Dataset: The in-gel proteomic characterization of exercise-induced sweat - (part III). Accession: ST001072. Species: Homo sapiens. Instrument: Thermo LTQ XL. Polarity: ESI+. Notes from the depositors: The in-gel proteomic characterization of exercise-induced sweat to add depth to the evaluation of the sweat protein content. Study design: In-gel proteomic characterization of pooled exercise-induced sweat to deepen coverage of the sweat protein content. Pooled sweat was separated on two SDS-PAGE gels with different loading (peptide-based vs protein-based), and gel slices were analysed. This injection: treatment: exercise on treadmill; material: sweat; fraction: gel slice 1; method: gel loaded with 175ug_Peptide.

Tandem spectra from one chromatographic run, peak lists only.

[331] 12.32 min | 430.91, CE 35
158.86 100
294.90 15
336.26 5
336.93 26
342.08 7
343.10 4
412.01 7
412.84 19

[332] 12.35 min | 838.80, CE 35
431.05 19
565.86 7
566.58 12
588.79 5
702.00 38
702.86 74
723.90 41
724.90 58
741.93 13
742.90 7
743.83 13
744.75 43
762.38 5
775.88 5
794.75 6
802.65 14
806.81 7
809.03 5
818.51 10
819.67 39
820.68 100
821.76 5

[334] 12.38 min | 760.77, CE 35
488.51 6
566.44 5
624.00 38
624.96 42
628.77 5
645.95 23
646.91 24
664.13 9
664.89 5
665.86 6
666.82 32
698.23 4
714.80 6
715.92 5
722.70 6
739.92 5
740.92 9
741.88 34
742.80 100
760.59 14

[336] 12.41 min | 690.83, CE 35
553.73 12
554.84 44
572.60 12
575.92 9
576.82 31
596.19 29
596.93 100
605.80 5
613.41 5
614.40 13
644.35 8
654.88 6
671.97 16
672.74 61
673.62 4
691.00 6

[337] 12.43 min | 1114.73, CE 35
560.91 9
621.47 4
696.90 16
705.81 5
775.98 4
832.89 4
842.63 7
947.17 6
962.40 8
977.55 41
978.65 100
999.19 7
999.92 16
1000.74 38
1019.79 5
1020.61 16
1076.84 6
1078.60 5
1095.72 10
1096.65 20

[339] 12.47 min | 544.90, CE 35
158.97 18
408.76 14
430.87 21
449.74 4
450.80 38
451.72 5
468.66 8
526.09 22
526.87 100
527.68 7
544.79 10

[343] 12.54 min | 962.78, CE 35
826.02 9
826.75 100
848.66 8
868.71 18
944.38 6

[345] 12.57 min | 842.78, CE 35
559.99 10
560.86 65
705.88 47
706.84 55
709.79 5
724.64 5
727.73 24
728.79 59
746.77 5
748.01 13
748.67 34
757.50 12
766.92 5
771.01 5
796.75 6
798.85 6
805.61 6
806.73 8
822.42 5
823.78 39
824.84 100
842.53 9

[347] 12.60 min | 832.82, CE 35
424.91 6
560.92 16
696.36 36
696.96 100
717.78 7
718.71 19
738.87 24
813.83 11
814.78 28

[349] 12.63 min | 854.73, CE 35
560.79 8
582.07 5
717.91 46
718.78 62
736.29 4
739.72 46
740.83 85
757.86 8
758.79 9
759.80 25
760.85 30
791.27 9
807.66 5
808.91 7
810.78 6
818.69 7
822.62 4
833.88 5
835.13 9
835.96 60
836.78 100
854.71 7

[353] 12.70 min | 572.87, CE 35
436.41 8
437.05 27
458.22 10
459.01 43
476.85 6
478.95 19
487.96 5
534.94 4
536.87 6
552.68 6
554.14 19
554.87 100
555.97 10
572.70 18

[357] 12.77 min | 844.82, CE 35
560.85 19
572.80 6
707.54 26
708.71 54
712.87 8
726.88 4
729.85 25
730.71 57
748.19 5
750.05 15
750.83 30
751.75 4
798.54 9
808.70 12
825.70 33
826.76 100
844.52 11

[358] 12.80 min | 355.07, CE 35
266.97 100
284.82 13
336.91 19
339.08 4

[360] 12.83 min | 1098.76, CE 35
690.84 12
696.51 4
826.85 18
894.44 6
896.59 4
962.04 29
962.79 100
983.65 6
984.65 21
1004.47 13
1079.87 8
1080.66 9

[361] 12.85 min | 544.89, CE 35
159.02 14
408.94 5
430.84 22
450.26 11
450.91 35
508.85 5
526.68 100
527.87 6
544.62 10

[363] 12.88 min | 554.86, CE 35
418.88 16
424.96 6
440.11 7
441.08 19
458.93 5
460.81 82
468.45 6
470.00 5
477.89 8
482.34 6
483.86 7
510.62 4
518.74 7
534.88 11
536.23 45
536.87 100
537.90 13
554.90 16

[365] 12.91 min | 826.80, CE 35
560.68 4
690.16 30
690.93 100
707.96 9
708.72 5
711.60 12
712.69 34
730.72 4
731.74 7
732.75 26
807.74 13
808.66 42
826.70 7

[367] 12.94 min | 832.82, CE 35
424.99 4
430.95 5
560.92 13
696.11 11
696.77 100
717.70 5
718.74 18
738.34 15
738.96 10
814.04 13
814.81 18
832.66 5

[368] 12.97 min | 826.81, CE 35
560.90 5
689.61 15
690.81 100
707.62 5
708.60 4
712.03 11
712.80 23
731.80 5
732.72 27
807.88 18
808.72 34

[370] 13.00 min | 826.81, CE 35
560.91 6
689.91 15
690.84 100
707.54 4
708.32 6
711.64 10
712.70 24
732.67 21
780.68 4
807.26 8
808.14 17
808.79 25

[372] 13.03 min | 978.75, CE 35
560.55 12
561.18 17
575.88 4
709.25 5
790.66 4
835.28 5
841.66 50
842.70 100
852.42 10
863.54 37
864.79 63
882.05 10
882.78 6
884.15 28
884.83 52
903.26 4
919.65 7
932.01 7
932.74 5
959.95 21
960.76 48

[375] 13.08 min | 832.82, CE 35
424.93 8
560.79 13
696.09 18
696.83 100
717.91 7
718.73 18
738.73 17
813.95 13
814.78 22
832.84 5

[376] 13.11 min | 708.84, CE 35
436.83 7
520.78 7
549.09 5
570.89 4
572.48 32
573.08 45
593.95 23
594.83 48
614.38 49
615.00 84
631.77 7
632.85 28
652.04 4
662.60 5
664.61 7
670.72 5
672.36 7
672.97 6
689.99 31
690.76 100
692.01 14
708.44 24

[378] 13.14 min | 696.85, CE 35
560.15 10
560.87 100
602.31 4
602.93 19
678.71 22

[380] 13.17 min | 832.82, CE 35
424.94 8
560.93 12
696.24 17
696.89 100
718.10 8
718.85 15
736.71 5
738.74 15
813.94 11
814.72 21

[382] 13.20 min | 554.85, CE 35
418.00 7
418.93 25
424.72 5
440.23 10
441.02 16
460.23 12
460.91 58
478.72 6
510.00 5
510.97 4
518.88 6
534.80 8
536.20 48
536.90 100
537.83 7
554.80 17

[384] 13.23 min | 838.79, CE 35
565.89 6
566.88 14
683.85 6
701.83 41
702.82 100
723.76 23
724.80 72
742.69 6
743.69 10
744.71 42
762.28 7
780.79 5
781.71 8
783.05 5
792.92 6
800.68 7
801.92 6
802.68 20
819.76 37
820.66 95
821.66 7
838.77 21

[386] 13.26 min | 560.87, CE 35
158.90 11
424.80 57
446.80 15
464.93 7
466.22 7
466.95 63
482.67 5
484.39 7
522.76 4
524.65 9
542.14 39
542.91 100
543.75 4
559.27 4
560.76 11

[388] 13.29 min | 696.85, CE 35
560.84 100
582.69 8
602.75 29
678.76 14

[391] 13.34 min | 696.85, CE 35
560.90 100
582.99 7
602.77 28
678.78 16

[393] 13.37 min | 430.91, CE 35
158.93 100
295.02 19
316.87 5
336.83 47
342.05 8
412.05 5
412.86 21
430.79 5

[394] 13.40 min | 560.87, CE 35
158.99 9
339.16 4
424.81 48
446.79 19
466.15 21
466.98 87
467.79 6
484.93 7
515.13 5
516.60 5
522.75 4
524.89 7
541.04 9
542.15 55
542.89 100
543.83 9
560.84 13

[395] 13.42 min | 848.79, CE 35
430.89 9
576.98 29
711.82 37
712.69 92
732.25 6
733.75 59
734.72 95
751.43 8
752.48 7
753.79 26
754.78 37
772.77 9
784.75 15
785.83 8
802.69 7
810.71 6
812.72 10
828.52 11
829.65 44
830.66 100
831.62 12
848.51 23

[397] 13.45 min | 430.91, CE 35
158.89 100
295.02 20
336.81 44
342.17 7
411.97 4
412.97 19

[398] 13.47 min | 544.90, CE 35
158.92 9
408.73 10
430.97 16
450.15 6
450.91 23
468.68 6
500.81 4
508.43 4
526.75 100
527.90 6
544.76 12

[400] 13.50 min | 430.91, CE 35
158.96 100
295.04 18
316.79 4
336.95 46
342.00 7
412.80 24

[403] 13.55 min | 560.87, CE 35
158.91 7
423.99 7
425.01 42
446.06 4
446.90 24
466.89 67
483.81 7
484.59 6
497.91 5
514.73 6
517.06 9
522.64 5
524.84 10
540.84 14
542.10 43
542.87 100
543.66 9
560.61 19

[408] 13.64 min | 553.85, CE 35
158.93 5
416.95 18
417.89 13
439.10 11
439.97 8
458.94 28
459.87 25
468.92 7
495.64 5
510.05 6
517.15 6
517.82 4
534.18 9
535.20 66
535.88 100
536.96 8
551.93 5
553.92 11

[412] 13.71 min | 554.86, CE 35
418.18 4
418.86 15
439.90 5
441.01 24
458.84 6
460.79 61
461.90 6
478.46 12
492.35 4
509.07 11
510.11 5
518.77 7
535.22 9
536.24 31
536.85 100
537.84 21
554.68 17

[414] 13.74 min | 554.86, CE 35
419.00 14
440.98 17
460.05 4
460.92 45
508.93 5
510.08 5
518.91 6
535.10 7
536.13 24
536.87 100
538.02 15
554.59 9

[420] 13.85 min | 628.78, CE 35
424.88 25
491.89 32
492.94 34
513.00 8
513.89 32
514.91 36
520.72 8
532.56 11
533.70 55
534.82 88
552.76 15
564.76 11
583.09 12
584.13 14
589.80 10
590.82 14
591.80 21
608.76 10
609.82 94
610.80 100
611.68 8
626.95 8

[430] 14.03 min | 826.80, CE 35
544.88 6
560.86 11
689.21 5
689.97 31
690.85 100
696.63 6
707.74 8
708.47 8
711.92 45
712.71 60
730.02 6
730.73 8
732.20 5
732.89 48
738.81 6
763.56 7
790.49 19
806.65 5
807.87 34
808.62 73
809.57 10
826.57 15

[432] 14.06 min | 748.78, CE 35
515.65 6
533.17 7
611.98 32
612.83 93
633.78 45
634.84 51
651.75 16
652.68 12
653.66 23
654.69 100
655.62 7
663.56 17
672.33 24
685.67 10
693.29 6
694.30 10
712.91 14
728.73 11
729.73 58
730.65 97
731.54 17
748.84 24

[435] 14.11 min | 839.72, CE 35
430.90 17
566.68 15
567.71 5
702.72 100
703.70 44
724.69 44
725.67 72
743.43 15
744.77 20
745.79 32
746.94 5
754.00 6
776.62 5
793.67 7
794.67 9
802.87 9
816.71 5
820.00 11
820.74 47
821.65 71
822.59 8
839.89 12

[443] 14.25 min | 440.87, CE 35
158.95 29
304.97 5
325.82 19
326.89 5
329.17 4
345.97 6
346.93 18
397.00 4
420.70 7
421.86 62
422.84 100
423.85 12
439.26 4
440.72 11

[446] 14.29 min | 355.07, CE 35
260.83 4
267.04 100
285.07 12
336.81 22
337.78 4
339.05 5
354.75 5

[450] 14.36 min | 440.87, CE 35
158.91 27
305.08 4
325.74 13
327.03 5
345.16 4
345.92 7
346.92 18
396.01 5
404.01 5
420.71 7
421.85 49
422.90 100
423.95 13
440.71 7

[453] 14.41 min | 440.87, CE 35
158.97 24
304.88 5
325.79 20
326.79 11
343.53 4
345.85 4
346.95 18
396.86 6
404.99 5
420.84 5
421.93 50
422.88 100
423.86 9
440.85 21

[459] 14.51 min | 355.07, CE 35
260.96 5
267.01 100
284.88 13
336.81 25
337.87 5

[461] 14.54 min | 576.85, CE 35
440.00 4
440.93 16
462.37 20
463.03 34
482.03 11
482.89 46
500.76 6
530.35 6
540.78 10
556.25 9
557.16 8
558.23 43
558.90 100
559.92 14
576.53 31

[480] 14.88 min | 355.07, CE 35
267.03 100
285.09 8
336.80 30
337.67 6

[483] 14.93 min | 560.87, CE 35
159.07 6
424.85 25
446.85 16
466.12 9
466.81 74
470.57 4
484.41 5
498.15 4
516.88 8
524.58 9
540.74 7
542.08 29
542.85 100
543.91 13
560.72 24

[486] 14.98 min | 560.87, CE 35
158.96 5
424.81 25
446.27 11
447.13 13
466.20 14
466.83 46
525.10 9
529.42 4
540.66 5
541.76 14
542.76 100
543.80 17
560.63 21

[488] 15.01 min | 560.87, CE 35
158.97 6
424.50 7
425.11 22
431.07 4
446.89 20
466.69 69
472.82 7
483.64 5
484.67 9
497.96 6
512.98 4
516.98 9
522.64 9
524.45 6
539.14 4
541.04 8
542.07 31
542.85 100
543.81 10
560.79 16

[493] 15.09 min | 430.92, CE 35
158.96 77
294.87 27
316.90 5
336.84 100
342.03 15
343.12 9
412.34 14
412.98 34
413.87 4
430.83 10

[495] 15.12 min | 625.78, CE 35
488.83 37
489.89 22
510.87 28
511.89 17
528.19 6
528.98 8
530.78 36
531.73 47
549.00 5
549.80 9
554.92 6
562.02 7
580.70 5
588.89 14
589.83 9
595.04 7
606.12 27
607.00 100
607.88 49
608.99 9
610.08 10
625.62 7

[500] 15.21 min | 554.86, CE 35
419.06 6
440.19 8
440.98 12
458.99 4
459.84 8
460.83 40
469.92 6
478.55 12
511.10 5
517.26 5
519.02 8
528.77 5
534.97 8
536.13 31
536.78 100
537.84 18
545.43 4
554.64 21

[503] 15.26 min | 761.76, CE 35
624.11 17
624.84 46
625.85 52
628.84 15
646.25 30
647.00 30
647.74 74
665.55 9
666.80 36
667.68 58
685.32 15
704.03 12
705.53 15
716.94 16
717.70 19
724.91 13
725.76 16
732.57 9
733.42 8
738.25 9
742.76 73
743.70 100

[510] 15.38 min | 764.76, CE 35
560.94 37
627.76 31
628.76 32
650.02 54
650.94 61
667.84 8
668.66 13
669.68 37
670.72 61
688.58 14
701.84 9
718.98 9
720.07 8
728.10 15
728.80 8
737.85 8
742.90 8
744.25 12
745.75 90
746.77 100
755.88 11
764.72 15

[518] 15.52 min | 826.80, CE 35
689.88 21
690.90 93
707.81 9
708.80 7
711.92 28
712.74 64
729.98 11
731.74 6
732.72 33
779.76 8
780.63 12
789.45 7
790.12 6
790.73 18
791.69 7
798.36 7
800.33 5
805.66 6
806.73 10
808.09 60
808.87 100
826.64 18
